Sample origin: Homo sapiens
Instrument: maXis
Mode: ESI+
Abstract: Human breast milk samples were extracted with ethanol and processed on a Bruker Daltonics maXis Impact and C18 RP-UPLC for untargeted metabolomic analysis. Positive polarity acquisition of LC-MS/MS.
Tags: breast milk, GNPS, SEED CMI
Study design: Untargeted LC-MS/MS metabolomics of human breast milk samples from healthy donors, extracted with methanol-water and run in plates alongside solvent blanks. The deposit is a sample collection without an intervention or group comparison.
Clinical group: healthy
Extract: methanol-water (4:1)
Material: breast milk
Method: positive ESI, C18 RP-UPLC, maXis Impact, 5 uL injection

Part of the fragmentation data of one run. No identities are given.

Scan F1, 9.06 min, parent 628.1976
strong (>30%): 223.0648 225.0427 299.0642 355.0700 356.0726 359.0294
medium (5-30%): 224.0629 267.0024 281.0540 285.0093 286.0136 297.0861 300.0684 303.0227 304.0185 341.0193 357.0708 360.0303 371.1033 373.0804 373.1043 429.0967

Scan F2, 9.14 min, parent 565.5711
strong (>30%): 282.2821 310.3115
medium (5-30%): 209.1350 264.2621 281.2982 283.2841 299.3050 309.3281 311.3162 327.3346 328.3339 565.5665
weak (<5%): 222.0636 287.9815 323.9872 328.3761 365.1344 408.7484

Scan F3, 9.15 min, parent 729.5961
strong (>30%): 184.0744
weak (<5%): 365.1194

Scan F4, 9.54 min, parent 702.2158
strong (>30%): 184.0730 223.0646 285.0141 299.0655 355.0716 356.0724 359.0304
medium (5-30%): 167.0559 224.0698 225.0459 267.0002 281.0534 297.0858 300.0666 301.0587 341.0215 357.0712 360.0319 361.0314 371.1044 429.0908 430.0893

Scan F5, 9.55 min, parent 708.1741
strong (>30%): 184.0730 708.1703
medium (5-30%): 186.0753 207.0445 223.0627 224.0652 225.0403 226.0459 227.0416 247.2108 287.0145 291.2326 302.0586 355.0696 356.0687 357.0693 358.0624 359.0619 360.0291 361.0268 362.0289 365.1005

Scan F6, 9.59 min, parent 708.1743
strong (>30%): 184.0734
medium (5-30%): 186.0800 187.0784 205.1011 223.0669 224.0703 227.0407 252.1003 277.2185 285.0038 288.0197 300.0614 301.0552 302.0670 357.0662 358.0696 359.0606 361.0397 704.4401 704.5708 706.4769 708.1646

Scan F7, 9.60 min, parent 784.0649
strong (>30%): 184.0739
medium (5-30%): 117.0910 185.0809 233.1760 389.2510 563.3870
weak (<5%): 447.2984 603.5343 621.4223 643.5231

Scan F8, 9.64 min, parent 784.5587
strong (>30%): 184.0745
medium (5-30%): 117.0923 175.1314 185.0769 447.2918 505.3355 563.3728 603.5333 679.4564 782.5741
weak (<5%): 124.9972 291.2243 601.5302

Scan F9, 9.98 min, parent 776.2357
strong (>30%): 223.0639 299.0638 355.0720 356.0718 359.0324
medium (5-30%): 167.0558 225.0554 281.0519 285.0096 300.0644 301.0629 341.0180 342.0211 357.0687 360.0311 361.0230 371.1021 372.1052 373.0823 374.0865 429.0890 430.0867

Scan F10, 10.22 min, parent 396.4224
strong (>30%): 396.4240
medium (5-30%): 134.9776 175.0069 200.2041 201.2079 229.2450 256.2605 326.2822 394.3545
weak (<5%): 191.1082 233.0697 380.2172

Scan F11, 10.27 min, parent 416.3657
strong (>30%): 151.0767
medium (5-30%): 150.0673 152.0819 164.0842 177.0927 191.1065 416.3648

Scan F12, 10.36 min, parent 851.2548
strong (>30%): 285.0076 299.0632 355.0713 356.0702 359.0293
medium (5-30%): 223.0663 225.0454 239.0976 281.0519 297.0804 300.0652 301.0613 357.0696 360.0284 361.0262 371.0990 372.1149 373.0859 374.0848 429.0875 430.0850 431.0913

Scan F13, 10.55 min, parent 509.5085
strong (>30%): 254.2488 282.2795
medium (5-30%): 130.0800 167.0379 172.8611 215.7883 255.1869 255.2547 271.2707 281.2956 283.2810 284.2933 299.2982 318.7946 318.8274 336.8029 354.8127 363.7910 381.8005 399.8137 408.7837 415.8143

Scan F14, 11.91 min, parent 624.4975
strong (>30%): 622.0298
medium (5-30%): 189.0046 313.2751 315.0750 413.9814 455.9974 476.0024 540.0037 577.5154
weak (<5%): 211.0784 265.2563 274.9384 309.1072 314.2795 341.1817 355.2106 359.1944 371.1349 393.9841 477.9911

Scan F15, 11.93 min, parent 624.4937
strong (>30%): 622.0319
medium (5-30%): 111.1182 313.2754 331.9480 393.9712 415.9802 477.9869 540.0073 541.0225
weak (<5%): 111.0804 158.0251 274.9328 290.9258 475.9897 578.5210
